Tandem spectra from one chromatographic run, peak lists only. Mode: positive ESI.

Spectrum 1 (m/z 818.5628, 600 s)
81.0708 5
87.0447 31
99.0813 25
101.0968 11
108.0865 54
115.0761 44
117.0919 100
137.1070 18
157.1230 39
159.1395 6
166.1283 9
173.1179 13
175.1327 60
200.1215 9
203.1290 8
215.1652 6
233.1748 29
234.1784 5
251.1852 10
261.1701 7
291.2175 8
309.2260 8
319.2161 9
349.2622 5
367.2622 8
417.2495 13
425.3076 6
475.2855 9
533.3264 7
591.3694 9
621.4149 6
649.4114 5
707.4483 5
815.5622 10
816.0563 17
816.5575 11

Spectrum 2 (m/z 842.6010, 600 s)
117.0908 75
157.1013 43
175.1324 65
186.1236 40
337.1014 37
389.2458 45
447.2943 77
448.2961 31
505.3298 100
506.3377 28
563.3801 54
621.4203 66
622.4204 27
679.4564 70
680.4797 30
737.5053 85
738.5047 27
795.5256 30
796.5429 28

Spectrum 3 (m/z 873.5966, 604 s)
337.1057 1
447.2917 1
563.3937 1
621.4108 1
844.5770 2
845.0796 2
845.5912 1
846.0815 1
873.6000 100

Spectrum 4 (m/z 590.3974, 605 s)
80.9497 2
90.9786 2
307.1071 2
337.1044 2
365.1374 3
588.4081 2
590.3973 100

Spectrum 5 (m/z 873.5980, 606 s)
871.5812 1
873.5984 100

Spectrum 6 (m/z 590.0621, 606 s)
115.9626 1
174.0733 2
177.1299 1
181.0941 1
203.0916 1
233.1755 1
249.0614 1
423.1875 1
558.0169 1
559.0273 1
590.0635 100

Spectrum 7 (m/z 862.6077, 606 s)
99.0807 33
115.0768 60
117.0919 80
157.1048 33
157.1219 44
175.1329 65
185.1161 17
186.1244 46
215.1462 25
233.1768 29
313.1988 24
331.2111 19
387.2346 28
389.2515 65
390.2546 20
445.2780 27
447.2910 100
448.2992 17
503.3164 19
505.3343 76
506.3358 24
561.3591 31
563.3752 86
564.3799 18
619.3997 21
621.4145 73
622.4248 19
679.4573 69
680.4614 31
735.4831 22
737.4962 58
738.5029 24
795.5423 58
796.5507 17
853.5826 31
854.5841 19

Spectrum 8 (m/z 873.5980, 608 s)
447.2929 1
873.5981 100

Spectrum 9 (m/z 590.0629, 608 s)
115.0733 1
155.0807 1
174.0723 2
232.1155 1
247.0497 1
249.0607 1
347.1351 1
389.2469 1
423.1942 1
505.3300 1
590.0627 100

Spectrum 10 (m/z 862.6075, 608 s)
99.0817 34
115.0758 41
117.0919 95
157.1034 36
157.1216 42
175.1335 75
186.1239 45
215.1467 18
233.1746 40
313.1980 24
331.2083 21
387.2344 19
389.2497 78
445.2762 26
447.2921 100
448.2927 17
503.3172 20
505.3349 84
506.3375 23
561.3603 27
563.3754 80
564.3783 25
619.4036 22
621.4167 79
622.4197 25
677.4412 20
679.4588 76
680.4621 29
735.4791 22
737.4988 67
738.5062 21
795.5410 51
796.5465 20
853.5862 35
859.0751 26
859.5819 19

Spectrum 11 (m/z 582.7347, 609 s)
81.0317 29
115.0760 23
117.0911 45
175.1326 39
186.1214 21
233.1751 21
313.1973 36
331.2081 33
342.2209 21
351.2245 43
371.2404 38
380.2445 70
380.7472 32
387.2349 23
389.2513 100
400.2613 21
408.2632 25
409.2659 78
409.7710 31
429.2822 21
437.2772 27
438.2853 75
438.7889 41
445.2763 36
447.2912 94
448.2944 33
467.3062 55
467.8072 40
487.3269 24
496.3266 47
496.8280 27
503.3202 26
505.3336 34
525.3521 41
525.8505 25
558.0148 28

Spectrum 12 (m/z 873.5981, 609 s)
563.3723 1
873.5991 100

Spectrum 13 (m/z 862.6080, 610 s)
99.0816 32
115.0758 31
117.0915 89
157.1034 43
157.1213 30
175.1334 69
186.1250 43
215.1442 20
233.1755 44
313.1996 28
331.2102 25
371.2379 21
387.2350 20
389.2505 87
445.2764 21
447.2929 100
448.2946 24
503.3174 23
505.3341 87
506.3357 20
561.3586 27
563.3759 71
564.3780 24
619.3990 23
621.4158 69
622.4178 26
677.4420 22
679.4587 71
680.4601 27
737.4997 62
738.5063 24
795.5399 52
796.5468 23
853.5836 35
859.0782 38
859.5800 34

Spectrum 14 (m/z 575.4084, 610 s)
81.0327 22
87.0453 57
97.0651 9
99.0832 28
108.0863 100
115.0763 41
117.0915 85
137.1075 41
157.1223 47
166.1288 17
175.1330 74
176.1367 12
186.1265 10
215.1661 8
233.1744 44
255.1586 10
313.1978 10
329.1949 8
331.2065 22
337.1045 11
371.2407 21
387.2322 9
389.2487 62
390.2602 12
429.2824 23
445.2762 13
447.2915 73
448.2934 23
487.3229 8
503.3232 12
505.3322 73
506.3388 28
561.3646 12
563.3749 55
564.3834 13
575.4127 24

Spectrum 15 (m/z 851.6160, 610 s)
87.0450 23
97.0663 5
99.0815 32
101.0972 6
108.0865 60
115.0761 44
117.0917 100
118.0945 4
137.1074 31
157.1222 47
159.1388 10
166.1274 27
173.1177 7
175.1330 87
176.1359 11
195.1484 13
204.1530 10
215.1649 7
231.1608 7
233.1746 47
234.1772 8
291.2179 14
292.2202 5
309.2275 11
349.2592 6
367.2684 15
425.3113 14
483.3488 10

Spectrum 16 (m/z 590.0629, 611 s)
117.0908 1
174.0733 2
175.0704 1
193.0190 1
203.0943 1
209.0307 1
232.1122 1
247.0464 1
249.0641 1
305.0875 1
307.0965 1
365.1460 1
389.2501 1
423.1850 1
505.3340 1
561.3608 1
563.3768 1
590.0622 100

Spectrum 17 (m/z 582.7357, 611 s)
115.0757 20
117.0911 33
175.1340 46
233.1735 20
313.1990 41
322.2042 28
331.2093 36
351.2249 36
351.7250 19
371.2390 31
380.2453 64
380.7472 24
387.2359 19
389.2489 100
400.2603 17
409.2647 64
409.7654 44
429.2816 25
437.2828 18
438.2863 74
438.7881 35
445.2737 25
447.2927 91
448.2949 17
458.3006 18
466.3026 16
467.3078 53
467.8093 29
496.3287 42
496.8308 21
503.3185 20
505.3329 53
525.3479 17
554.3723 21
558.0178 17
563.3787 25

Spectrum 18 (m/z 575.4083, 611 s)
79.0666 13
81.0308 11
87.0452 55
99.0809 38
101.0955 13
108.0869 92
115.0754 54
117.0916 82
137.1059 37
157.0815 11
157.1221 54
158.1245 11
166.1271 24
175.1332 75
195.1499 18
233.1756 28
255.1595 12
273.1740 13
313.2003 17
331.2083 23
337.1041 11
371.2401 14
387.2344 19
389.2494 100
390.2576 14
429.2842 11
445.2744 20
447.2933 91
448.2971 22
487.3205 18
503.3160 24
505.3336 77
506.3366 20
563.3776 58
564.3804 15
575.4117 13

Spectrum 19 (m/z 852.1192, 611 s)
79.0664 4
87.0452 26
97.0658 6
99.0809 23
101.0971 7
108.0867 77
115.0760 51
116.0797 5
117.0919 95
118.0956 5
137.1072 30
157.1228 42
159.1394 10
166.1283 21
173.1172 8
175.1332 100
176.1356 11
195.1484 10
204.1523 8
215.1642 7
231.1594 10
233.1739 52
251.1875 9
291.2177 19
309.2252 9
349.2560 7
367.2687 10
425.3127 12
483.3474 6

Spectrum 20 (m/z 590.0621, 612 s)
174.0714 1
175.0722 1
177.1278 1
191.0199 1
203.0926 1
209.0335 1
232.1135 1
233.1135 1
247.0472 1
249.0584 2
251.0581 1
289.0924 1
307.0995 1
331.2103 1
365.1461 1
389.2512 1
447.2928 1
481.2312 1
505.3381 1
506.3347 1
563.3768 1
590.0625 100

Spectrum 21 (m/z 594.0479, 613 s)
174.0726 4
247.0471 5
249.0616 4
307.1055 5
447.2938 4
563.3721 5
590.3961 18
590.7313 100
591.0657 56
591.4021 23
591.7330 7

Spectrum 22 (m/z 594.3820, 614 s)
117.0913 7
174.0726 10
175.0687 6
175.1334 4
191.0224 8
203.0920 6
204.0906 6
209.0305 6
247.0441 10
249.0508 10
251.0600 9
289.0934 5
305.0928 8
307.0984 7
309.1007 6
365.1422 12
367.1418 5
389.2517 11
390.2498 4
423.1876 8
447.2877 10
481.2404 5
505.3348 16
506.3416 6
539.2636 7
540.2692 4
541.2608 5
563.3792 12
590.3949 5
590.7320 44
591.0642 100
591.4003 47
591.7332 12

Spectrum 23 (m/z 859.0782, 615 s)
99.0816 11
115.0765 14
117.0915 53
157.1042 23
157.1223 19
175.1335 37
186.1243 19
215.1466 9
233.1747 21
313.1990 17
331.2065 17
371.2397 7
387.2346 8
389.2513 43
390.2523 9
445.2751 7
447.2920 64
448.2967 9
503.3163 13
505.3328 42
561.3638 7
563.3748 45
564.3797 12
619.4037 8
621.4172 48
622.4189 13
677.4461 11
679.4588 46
680.4627 17
735.4791 9
737.4995 43
738.5018 13
795.5416 35
796.5501 11
853.5837 20
859.0757 100

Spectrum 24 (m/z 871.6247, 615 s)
99.0823 40
157.1007 49
186.1248 91
233.1758 41
244.1653 29
389.2506 48
447.2874 75
448.2893 38
505.3343 79
563.3746 71
621.4113 100
622.4203 36
679.4546 66
737.4954 67
738.5057 31
795.5392 88
853.5698 44
869.5720 31

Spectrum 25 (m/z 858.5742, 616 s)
99.0799 17
115.0768 11
117.0913 40
157.1071 12
157.1227 15
175.1340 33
186.1248 28
206.1375 7
215.1474 7
233.1742 14
255.1566 7
313.2003 14
331.2110 17
371.2420 7
389.2517 37
390.2506 9
445.2791 9
447.2899 47
448.2980 8
505.3318 34
561.3553 8
563.3733 31
564.3820 12
619.4041 12
621.4179 43
622.4190 10
677.4370 7
679.4576 48
680.4576 11
735.4878 7
737.4999 38
738.4980 12
795.5482 32
796.5453 9
853.5851 23
858.5734 100

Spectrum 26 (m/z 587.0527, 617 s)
108.0876 16
117.0933 62
174.0724 18
175.1315 49
203.0913 41
232.1093 18
233.1078 22
249.0635 21
261.1374 24
291.1524 26
351.7257 17
380.2421 16
423.1903 16
438.2870 25
447.2943 26
468.3065 16
475.9889 15
496.0030 22
505.3284 24
544.2168 15
558.0126 100
585.0699 15

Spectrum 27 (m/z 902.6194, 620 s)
175.1318 1
389.2500 1
447.2941 1
448.2815 1
563.3629 1
679.4616 1
900.6071 1
902.6196 100

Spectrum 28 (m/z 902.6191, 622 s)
117.0901 1
621.4149 1
679.4554 1
902.6183 100

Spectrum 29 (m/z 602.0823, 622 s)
81.0327 18
115.0765 25
117.0913 59
157.1036 21
175.1336 39
186.1225 19
233.1745 22
313.1968 32
331.2098 37
342.2202 25
351.2224 45
371.2429 34
380.2424 55
380.7474 24
387.2385 26
389.2503 76
390.2524 20
409.2651 100
409.7654 33
429.2794 20
438.2863 74
438.7887 41
445.2775 39
447.2928 90
466.3019 22
467.3069 75
467.8103 41
496.3300 36
496.8320 34
503.3177 26
505.3306 52
525.3476 30
525.8517 19
554.3685 24
563.3737 24
599.3945 26

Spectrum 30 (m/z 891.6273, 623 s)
99.0819 39
115.0767 44
117.0917 86
157.1047 40
157.1209 47
175.1335 78
186.1236 71
215.1447 30
233.1736 49
313.1955 26
331.2082 30
387.2362 21
389.2499 75
445.2792 28
447.2908 100
503.3177 21
505.3339 73
561.3585 30
563.3759 86
621.4169 77
622.4226 28
677.4395 25
679.4590 75
680.4619 28
735.4832 26
737.4973 69
738.5050 27
793.5261 21
795.5435 60
796.5509 28
853.5822 43
854.5866 22
887.5909 22
888.0948 84
888.5996 64
889.1046 25

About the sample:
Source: Homo sapiens
Instrument: maXis
Study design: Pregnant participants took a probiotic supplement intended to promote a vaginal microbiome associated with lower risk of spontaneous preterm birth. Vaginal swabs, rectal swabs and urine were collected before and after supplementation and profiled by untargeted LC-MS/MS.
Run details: treatment: before probiotic supplement; clinical group: pregnant; material: rectal swab; method: C18 RP-UHPLC, positive, Bruker maXis Impact
Project: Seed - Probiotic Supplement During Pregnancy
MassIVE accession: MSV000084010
